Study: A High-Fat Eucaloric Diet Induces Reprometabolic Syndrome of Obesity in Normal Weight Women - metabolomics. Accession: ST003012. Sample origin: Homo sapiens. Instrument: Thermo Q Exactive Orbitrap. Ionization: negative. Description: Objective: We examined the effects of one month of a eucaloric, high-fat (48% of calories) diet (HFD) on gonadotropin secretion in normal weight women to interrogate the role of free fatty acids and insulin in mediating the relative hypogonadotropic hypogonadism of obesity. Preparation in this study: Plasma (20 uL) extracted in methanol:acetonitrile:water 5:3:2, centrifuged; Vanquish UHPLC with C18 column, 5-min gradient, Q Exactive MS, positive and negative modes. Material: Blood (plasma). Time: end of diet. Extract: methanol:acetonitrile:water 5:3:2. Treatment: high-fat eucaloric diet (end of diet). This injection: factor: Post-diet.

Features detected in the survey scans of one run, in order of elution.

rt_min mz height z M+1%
0.90 213.113 2.0e4 - -
0.91 140.034 1.8e4 - -
0.93 174.055 1.0e5 1 9
0.97 99.990 2.3e4 - -
0.98 153.018 1.2e5 - -
0.98 294.831 2.7e4 - -
0.98 202.051 2.0e4 - -
0.98 204.066 1.9e4 - -
1.01 114.933 2.6e5 - -
1.01 96.976 1.3e5 - -
1.01 132.953 2.5e4 - -
1.01 113.071 2.4e4 - -
1.01 99.027 2.4e4 - -
1.01 84.021 2.2e4 - -
1.01 83.026 2.1e4 - -
1.01 93.027 2.0e4 - -
1.01 203.001 1.2e5 - -
1.01 208.934 3.9e4 - -
1.01 141.985 3.8e4 - -
1.01 242.873 2.9e4 - -
1.01 139.014 2.8e4 - -
1.01 197.903 2.5e4 - -
1.01 126.055 2.5e4 - -
1.01 230.916 2.3e4 - -
1.01 163.952 2.2e4 - -
1.01 149.035 2.1e4 - -
1.02 142.025 2.5e4 - -
1.03 154.935 3.3e4 - -
1.04 160.938 2.5e4 - -
1.04 196.905 1.9e4 - -
1.04 116.024 3.3e4 - -
1.04 145.051 3.2e4 - -
1.04 109.003 2.6e4 - -
1.04 160.051 2.3e4 - -
1.05 66.008 2.6e4 - -
1.05 94.003 2.6e4 - -
1.05 90.008 2.3e4 - -
1.06 124.014 3.6e4 - -
1.06 220.960 3.2e4 - -
1.06 131.035 2.1e4 - -
1.06 115.002 2.0e4 - -
1.06 138.018 2.0e4 - -
1.06 106.040 4.3e5 1 7
1.06 92.024 4.0e5 - -
1.06 76.969 2.2e5 - -
1.06 95.979 2.0e5 - -
1.06 118.926 1.6e5 - -
1.06 174.954 1.4e5 - -
1.06 90.018 8.2e4 - -
1.06 88.003 7.7e4 - -
1.06 117.066 5.8e4 - -
1.06 122.974 3.7e4 - -
1.06 107.035 3.5e4 - -
1.06 144.922 3.1e4 - -
1.06 110.974 2.1e4 - -
1.06 163.839 2.1e4 - -
1.06 191.057 2.0e4 - -
1.06 205.073 1.8e4 - -
1.07 113.034 4.8e5 - -
1.07 165.041 1.0e5 - -
1.07 232.925 7.4e4 - -
1.07 98.035 6.5e4 - -
1.07 112.003 4.8e4 - -
1.07 168.041 4.1e4 - -
1.07 126.018 4.0e4 - -
1.07 116.923 3.7e4 - -
1.07 116.924 3.3e4 - -
1.07 114.030 3.1e4 - -
1.07 69.016 3.1e4 - -
1.07 135.030 2.9e4 - -
1.07 174.961 2.8e4 - -
1.07 118.013 2.7e4 - -
1.07 159.040 2.5e4 - -
1.07 124.039 2.3e4 - -
1.07 194.057 2.2e4 - -
1.07 171.040 2.2e4 - -
1.07 207.942 1.8e4 - -
1.08 97.003 4.2e4 - -
1.08 153.030 3.5e4 - -
1.08 156.040 3.3e4 - -
1.08 99.990 2.0e4 - -
1.09 100.998 1.2e5 - -
1.09 136.014 2.1e4 - -
1.09 167.046 1.9e4 - -
1.12 235.974 4.2e4 - -
1.12 344.999 2.8e4 - -
1.12 310.903 2.7e4 - -
1.12 131.035 2.2e4 - -
1.14 116.932 4.1e4 - -
1.14 204.063 3.4e4 - -
1.14 177.967 2.4e4 - -
1.14 112.014 2.4e4 - -
1.14 206.944 1.8e4 - -
1.15 122.035 2.3e5 - -
1.15 221.958 3.1e4 - -
1.15 260.060 2.9e4 - -
1.15 92.973 2.2e4 - -
1.18 100.003 9.8e4 - -
1.18 115.014 6.3e4 - -
1.18 118.931 4.9e4 - -
1.18 147.044 2.9e4 - -
1.18 154.025 2.3e4 - -
1.19 243.909 4.2e4 - -
1.19 234.920 2.5e4 - -
1.19 155.946 2.3e4 - -
1.19 135.019 4.6e4 - -
1.19 214.072 2.3e4 - -
1.19 222.955 1.8e4 - -
1.20 232.059 3.6e4 - -
1.21 107.049 4.9e4 - -
1.21 79.956 2.7e4 - -
1.22 237.007 3.8e4 - -
1.22 180.041 2.2e4 - -
1.22 167.057 1.9e4 - -
1.22 188.006 1.9e4 - -
1.22 83.026 1.9e4 - -
1.24 173.957 1.9e5 - -
1.24 116.924 3.8e4 - -
1.25 141.029 7.3e4 - -
1.25 207.077 1.9e4 - -
1.26 85.003 3.8e5 - -
1.26 154.946 2.2e5 - -
1.26 232.979 7.3e4 - -
1.26 257.925 4.1e4 - -
1.26 158.938 4.0e4 - -
1.26 142.982 2.8e4 - -
1.26 130.013 2.6e4 - -
1.26 169.908 2.6e4 - -
1.27 272.884 6.0e4 - -
1.30 194.939 1.2e5 - -
1.30 152.938 8.6e4 - -
1.30 185.000 4.6e4 - -
1.30 118.941 3.5e4 - -
1.30 116.961 2.6e4 - -
1.30 254.907 2.0e4 - -
1.30 136.969 1.8e4 - -
1.32 156.920 5.3e4 - -
1.32 138.909 3.5e4 - -
1.33 134.972 4.7e5 - -
1.33 156.954 1.3e5 - -
1.33 254.961 5.7e4 - -
1.33 200.944 4.8e4 - -
1.33 178.962 4.3e4 - -
1.33 166.957 2.8e4 - -
1.33 234.932 2.4e4 - -
1.33 84.989 4.5e5 - -
1.33 188.939 8.4e4 - -
1.33 198.965 5.7e4 - -
1.33 180.925 5.5e4 - -
1.33 122.966 3.8e4 - -
1.33 178.902 3.4e4 - -
1.33 174.920 3.0e4 - -
1.33 222.927 2.9e4 - -
1.33 300.912 2.1e4 - -
1.33 246.898 1.9e4 - -
1.34 184.949 2.1e5 - -
1.34 162.959 2.0e5 - -
1.34 240.945 1.2e5 - -
1.34 228.932 1.1e5 - -
1.34 204.970 7.2e4 - -
1.34 163.967 4.7e4 - -
1.34 182.988 3.2e4 - -
1.34 270.943 3.1e4 - -
1.34 294.904 2.8e4 - -
1.34 308.933 2.1e4 - -
1.34 244.875 1.8e4 - -
1.35 190.954 2.7e5 - -
1.35 256.927 8.5e4 - -
1.35 206.898 5.0e4 - -
1.35 168.972 4.9e4 - -
1.35 150.961 4.3e4 - -
1.35 262.928 3.6e4 - -
1.35 144.974 3.5e4 - -
1.35 224.942 2.5e4 - -
1.36 230.955 1.0e5 - -
1.36 208.921 4.2e4 - -
1.36 296.920 3.2e4 - -
1.36 219.953 2.2e4 - -
1.36 142.948 1.9e4 - -
1.36 364.907 1.9e4 - -
1.36 202.960 1.8e4 - -
1.36 164.956 3.8e4 - -
1.36 252.938 3.6e4 - -
1.37 258.943 1.8e5 - -
1.37 102.955 1.7e5 - -
1.37 324.915 7.2e4 - -
1.37 104.953 6.8e4 - -
1.37 276.909 3.0e4 - -
1.37 186.929 2.5e4 - -
1.37 210.936 1.8e4 - -
1.38 152.977 4.6e5 - -
1.38 286.938 3.3e5 1 5
1.38 288.953 3.1e5 1 4
1.38 220.965 2.8e5 - -
1.38 354.925 2.8e5 1 6
1.38 176.983 2.7e5 - -
1.38 232.965 2.1e5 - -
1.38 326.930 1.4e5 - -
1.38 356.941 1.4e5 - -
1.38 128.979 1.1e5 - -
1.38 218.963 1.0e5 - -
1.38 394.918 9.9e4 - -
1.38 340.946 6.7e4 - -
1.38 244.971 6.4e4 - -
1.38 272.959 5.4e4 - -
1.38 392.902 5.3e4 - -
1.38 116.971 5.2e4 - -
1.38 184.915 4.5e4 - -
1.38 298.943 2.7e4 - -
1.38 274.886 2.6e4 - -
1.38 129.975 2.6e4 - -
1.38 278.924 2.3e4 - -
1.38 330.915 2.3e4 - -
1.38 344.896 2.2e4 - -
1.38 238.932 2.1e4 - -
1.38 170.943 2.1e4 - -
1.38 140.980 2.1e4 - -
1.38 398.903 2.0e4 - -
1.38 406.918 2.0e4 - -
1.38 338.930 1.9e4 - -
1.38 322.949 1.9e4 - -
1.38 266.953 1.8e4 - -
1.38 302.969 3.3e5 - -
1.38 234.981 2.5e5 - -
1.38 316.948 2.4e5 1 6
1.38 368.941 2.0e5 1 7
1.38 300.953 1.9e5 - -
1.38 422.913 1.8e5 - -
1.38 436.928 1.5e5 - -
1.38 370.957 1.5e5 - -
1.38 490.900 1.0e5 - -
1.38 384.936 8.9e4 - -
1.38 462.906 7.1e4 - -
1.38 438.944 6.5e4 - -
1.38 408.934 5.9e4 - -
1.38 424.929 5.8e4 - -
1.38 530.893 5.2e4 - -
1.38 229.019 4.9e4 - -
1.38 452.923 4.2e4 - -
1.38 544.909 4.2e4 - -
1.38 528.877 4.0e4 - -
1.38 460.890 3.5e4 - -
1.38 596.865 3.3e4 - -
1.38 598.880 3.0e4 - -
1.38 312.959 2.7e4 - -
1.38 542.893 2.1e4 - -
1.38 466.891 2.0e4 - -
1.38 342.873 1.8e4 - -
1.39 558.888 4.9e4 - -
1.39 612.896 3.2e4 - -
1.39 520.910 1.8e4 - -
1.40 476.921 5.1e4 - -
1.40 180.972 5.1e5 - -
1.40 504.916 1.0e5 - -
1.40 314.969 9.9e4 - -
1.40 572.903 8.5e4 - -
1.40 534.926 4.6e4 - -
1.40 708.879 4.2e4 - -
1.40 422.949 3.5e4 - -
1.40 354.962 2.8e4 - -
1.40 626.876 2.7e4 - -
1.40 678.868 2.5e4 - -
1.40 448.934 2.1e4 - -
1.40 303.973 1.8e4 - -
1.40 252.947 1.8e4 - -
1.41 316.985 3.3e5 - -
1.41 398.951 1.8e5 1 8
1.41 382.957 1.6e5 - -
1.41 384.972 1.4e5 - -
1.41 450.944 1.2e5 - -
1.41 464.960 1.1e5 - -
1.41 518.931 1.0e5 - -
1.41 600.935 8.4e4 - -
1.41 586.919 8.2e4 - -
1.41 466.975 7.4e4 - -
1.41 452.960 7.1e4 - -
1.41 548.942 6.6e4 - -
1.41 654.907 6.3e4 - -
1.41 640.891 5.4e4 - -
1.41 258.987 4.3e4 - -
1.41 616.930 3.7e4 - -
1.41 722.894 3.7e4 - -
1.41 490.936 3.5e4 - -
1.41 558.923 2.7e4 - -
1.41 462.950 2.7e4 - -
1.41 602.914 2.6e4 - -
1.41 610.880 2.4e4 - -
1.41 548.978 2.2e4 - -
1.41 626.912 2.1e4 - -
1.41 520.948 1.9e4 - -
1.41 746.855 1.8e4 - -
1.42 532.947 1.1e5 - -
1.42 466.939 9.9e4 - -
1.42 630.946 6.4e4 - -
1.42 668.923 6.1e4 - -
1.42 572.940 2.8e4 - -
1.42 380.946 1.8e4 - -
1.42 736.910 3.5e4 - -
1.42 698.934 1.8e4 - -
1.43 504.952 2.0e4 - -
1.43 586.956 2.0e4 - -
1.44 100.998 1.3e5 - -
1.44 640.927 1.9e4 - -
1.44 141.010 1.5e5 - -
1.44 614.950 1.1e5 - -
1.44 682.938 7.6e4 - -
1.44 832.929 3.4e4 - -
1.44 562.994 2.2e4 - -
1.44 544.952 2.0e4 - -
1.44 626.956 1.8e4 - -
1.45 166.993 3.7e5 - -
1.45 331.000 3.7e5 1 9
1.45 412.967 3.6e5 1 9
1.45 248.997 3.3e5 - -
1.45 494.970 3.2e5 1 11
1.45 345.016 2.7e5 - -
1.45 576.973 2.2e5 - -
1.45 480.955 1.6e5 - -
1.45 413.004 1.6e5 1 11
1.45 398.988 1.6e5 1 8
1.45 562.957 1.5e5 - -
1.45 396.972 1.3e5 - -
1.45 113.980 1.2e5 - -
1.45 546.963 1.2e5 - -
1.45 560.978 1.1e5 - -
1.45 644.962 1.1e5 - -
1.45 345.983 1.1e5 1 23
1.45 478.975 1.0e5 - -
1.45 628.966 1.0e5 - -
1.45 480.991 9.4e4 - -
1.45 710.969 8.2e4 - -
1.45 696.954 8.2e4 - -
1.45 246.981 8.0e4 - -
1.45 495.007 7.9e4 - -
1.45 410.988 7.6e4 - -
1.45 778.957 6.1e4 - -
1.45 764.942 5.6e4 - -
1.45 726.966 5.4e4 1 31
1.45 141.008 5.2e4 - -
1.45 492.991 5.0e4 - -
1.45 750.927 5.0e4 - -
1.45 328.985 4.7e4 - -
1.45 340.990 4.6e4 - -
1.45 326.975 4.3e4 - -
1.45 141.029 4.3e4 - -
1.45 476.965 4.1e4 - -
1.45 928.947 3.1e4 - -
1.45 712.950 3.0e4 - -
1.45 394.962 2.9e4 - -
1.45 818.914 2.8e4 - -
1.45 558.968 2.8e4 - -
1.45 121.051 2.7e4 - -
1.45 264.016 2.5e4 - -
1.45 794.952 2.3e4 - -
1.45 178.972 2.3e4 - -
1.45 126.055 2.2e4 - -
1.45 160.051 2.2e4 - -
1.45 668.957 2.0e4 - -
1.45 94.040 1.8e4 - -
1.45 658.977 1.7e5 - -
1.45 846.944 4.3e4 - -
1.45 822.984 3.9e4 - -
1.45 914.931 2.6e4 - -
1.45 142.021 2.3e4 - -
1.46 740.982 6.3e4 - -
1.46 860.960 4.1e4 - -
1.46 654.943 2.4e4 - -
1.47 642.982 6.5e4 - -
1.48 140.998 4.9e4 - -
1.48 175.072 2.4e4 - -
1.48 118.968 2.0e4 - -
1.48 146.024 1.9e4 - -
1.48 508.986 5.2e5 1 15
1.48 109.039 4.8e5 - -
1.48 590.989 3.6e5 - -
1.48 263.013 3.5e5 - -
1.48 141.010 2.7e5 - -
1.48 141.011 2.5e5 - -
1.48 359.999 2.1e5 - -
1.48 754.997 9.5e4 - -
1.48 164.011 9.4e4 - -
1.48 724.985 6.0e4 - -
1.48 574.994 6.0e4 - -
1.48 171.002 5.8e4 - -
1.48 490.981 5.6e4 - -
1.48 141.061 5.5e4 - -
1.48 792.973 5.4e4 - -
1.48 836.999 4.6e4 - -
1.48 577.977 4.1e4 - -
1.48 109.985 4.0e4 - -
1.48 659.980 3.9e4 - -
1.48 128.045 3.9e4 - -
1.48 182.056 3.8e4 - -
1.48 504.997 3.6e4 - -
1.48 806.988 3.5e4 - -
1.48 874.976 3.2e4 - -
1.48 80.024 3.1e4 - -
1.48 346.019 2.8e4 - -
1.48 443.004 2.7e4 - -
1.48 144.023 2.6e4 - -
